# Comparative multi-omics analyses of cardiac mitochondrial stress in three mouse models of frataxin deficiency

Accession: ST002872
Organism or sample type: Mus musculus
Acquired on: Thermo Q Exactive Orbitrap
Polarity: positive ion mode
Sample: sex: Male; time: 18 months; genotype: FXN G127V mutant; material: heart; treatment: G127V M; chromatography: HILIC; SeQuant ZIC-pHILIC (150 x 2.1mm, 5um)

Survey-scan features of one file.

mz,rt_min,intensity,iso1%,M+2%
431.073,11.73,2.6e4,-,-
87.055,11.73,2.4e4,-,-
198.124,11.73,2.4e4,-,-
74.024,11.75,1.9e5,-,-
291.040,11.75,8.9e4,-,-
114.071,11.75,6.0e4,-,-
122.086,11.75,3.7e4,-,-
122.078,11.75,3.1e4,-,-
273.119,11.75,3.0e4,-,-
277.047,11.75,2.8e4,-,-
149.081,11.75,2.7e4,-,-
291.702,11.75,2.7e4,-,-
180.077,11.75,2.3e4,-,-
289.052,11.78,3.2e5,15,14
276.119,11.78,2.5e5,13,-
156.027,11.78,2.1e5,-,-
438.067,11.78,1.5e5,-,-
422.089,11.78,1.2e5,-,-
267.082,11.78,7.7e4,-,-
446.060,11.78,5.9e4,-,-
424.077,11.78,4.7e4,-,-
557.116,11.78,4.3e4,-,-
460.049,11.78,4.2e4,-,-
298.102,11.78,4.1e4,-,-
291.069,11.78,3.4e4,-,-
249.108,11.78,3.3e4,-,-
311.046,11.78,3.2e4,-,-
259.059,11.78,3.1e4,-,-
311.034,11.80,2.1e5,18,-
327.011,11.80,1.7e5,-,-
306.093,11.80,1.5e5,-,-
289.064,11.80,6.9e4,-,-
273.040,11.80,4.2e4,-,-
638.214,11.80,3.6e4,-,-
528.162,11.80,3.0e4,-,-
207.124,11.80,2.9e4,-,-
238.067,11.80,2.9e4,-,-
235.093,11.80,2.5e4,-,-
250.094,11.80,2.4e4,-,-
105.042,11.82,2.6e5,-,-
